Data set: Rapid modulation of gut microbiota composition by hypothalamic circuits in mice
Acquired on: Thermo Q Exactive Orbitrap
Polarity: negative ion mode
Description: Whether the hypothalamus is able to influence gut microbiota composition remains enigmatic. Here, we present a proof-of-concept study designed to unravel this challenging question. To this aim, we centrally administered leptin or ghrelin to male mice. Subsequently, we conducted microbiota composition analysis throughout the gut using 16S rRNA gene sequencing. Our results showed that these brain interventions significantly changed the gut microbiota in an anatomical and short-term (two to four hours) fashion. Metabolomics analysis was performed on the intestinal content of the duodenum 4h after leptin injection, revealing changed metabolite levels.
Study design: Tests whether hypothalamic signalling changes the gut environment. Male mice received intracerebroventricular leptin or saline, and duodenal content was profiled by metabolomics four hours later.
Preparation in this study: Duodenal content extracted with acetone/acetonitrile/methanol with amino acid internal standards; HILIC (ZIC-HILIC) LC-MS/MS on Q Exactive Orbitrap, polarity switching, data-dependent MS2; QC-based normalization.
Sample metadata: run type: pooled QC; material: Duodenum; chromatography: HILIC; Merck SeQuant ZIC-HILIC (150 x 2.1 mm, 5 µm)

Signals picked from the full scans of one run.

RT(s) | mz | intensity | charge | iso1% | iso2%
1720 | 61.988 | 1.1e7 | - | - | -
1720 | 231.944 | 9.9e5 | - | - | -
1720 | 80.975 | 9.0e5 | - | - | -
1720 | 68.996 | 8.1e5 | - | - | -
1723 | 121.945 | 1.1e6 | - | - | -
1723 | 86.000 | 9.2e5 | - | - | -
1723 | 132.993 | 6.2e5 | - | - | -
1730 | 61.988 | 9.5e6 | - | - | -
1733 | 146.967 | 1.3e7 | - | - | -
1733 | 89.025 | 2.0e6 | - | - | -
1733 | 128.037 | 1.9e6 | - | - | -
1742 | 91.004 | 1.2e8 | - | - | -
1742 | 162.941 | 8.7e5 | - | - | -
1752 | 61.988 | 9.9e6 | - | - | -
1752 | 92.008 | 2.5e6 | - | - | -
1758 | 61.988 | 1.1e7 | - | - | -
1758 | 132.869 | 6.0e5 | - | - | -
1768 | 121.945 | 1.2e6 | - | - | -
1768 | 80.975 | 1.0e6 | - | - | -
1771 | 86.000 | 1.2e6 | - | - | -
1774 | 149.996 | 4.7e6 | - | - | -
1774 | 160.843 | 1.6e6 | - | - | -
1778 | 61.988 | 1.1e7 | - | - | -
1778 | 92.008 | 2.2e6 | - | - | -
1778 | 91.001 | 7.5e5 | - | - | -
1781 | 89.025 | 1.5e6 | - | - | -
1784 | 80.975 | 1.1e6 | - | - | -
1784 | 133.015 | 1.0e6 | - | - | -
1784 | 68.996 | 9.3e5 | - | - | -
1784 | 132.993 | 7.1e5 | - | - | -
1794 | 146.967 | 9.3e6 | - | - | -
1794 | 68.996 | 9.2e5 | - | - | -
1797 | 149.996 | 4.8e6 | - | - | -
1800 | 61.988 | 9.0e6 | - | - | -
1807 | 121.945 | 9.3e5 | - | - | -
1810 | 89.025 | 1.4e6 | - | - | -
1813 | 149.996 | 4.8e6 | - | - | -
1820 | 61.988 | 8.9e6 | - | - | -
1823 | 149.996 | 5.3e6 | - | - | -
1823 | 86.000 | 1.4e6 | - | - | -
1823 | 89.025 | 1.2e6 | - | - | -
1823 | 133.015 | 1.0e6 | - | - | -
1833 | 68.996 | 9.1e5 | - | - | -
1833 | 132.993 | 7.3e5 | - | - | -
1836 | 91.004 | 8.3e7 | 1 | 0 | -
1836 | 80.975 | 1.2e6 | - | - | -
1842 | 61.988 | 7.9e6 | - | - | -
1868 | 149.996 | 5.4e6 | - | - | -
1872 | 146.967 | 8.5e6 | - | - | -
1872 | 132.869 | 7.9e5 | - | - | -
1884 | 80.975 | 1.1e6 | - | - | -
1888 | 128.037 | 1.7e6 | - | - | -
1891 | 61.988 | 9.2e6 | - | - | -
1891 | 146.967 | 8.9e6 | - | - | -
1894 | 91.004 | 7.9e7 | - | - | -
1894 | 149.996 | 5.6e6 | - | - | -
1894 | 133.015 | 1.1e6 | - | - | -
1894 | 68.996 | 9.6e5 | - | - | -
1894 | 132.869 | 8.9e5 | - | - | -
1898 | 61.988 | 9.6e6 | - | - | -
1898 | 80.975 | 1.2e6 | - | - | -
1907 | 132.993 | 7.4e5 | - | - | -
1910 | 91.004 | 8.1e7 | - | - | -
1910 | 61.988 | 9.6e6 | 1 | 0 | -
1920 | 146.967 | 9.0e6 | - | - | -
1920 | 132.869 | 9.3e5 | - | - | -
1920 | 132.993 | 7.2e5 | - | - | -
1923 | 61.988 | 9.2e6 | - | - | -
1923 | 68.996 | 9.8e5 | - | - | -
1930 | 86.000 | 1.3e6 | - | - | -
1946 | 91.004 | 7.9e7 | 1 | 2 | -
1949 | 80.975 | 1.1e6 | - | - | -
1959 | 61.988 | 9.7e6 | - | - | -
1959 | 162.941 | 1.1e6 | - | - | -
1966 | 146.967 | 9.1e6 | - | - | -
1966 | 133.015 | 1.0e6 | - | - | -
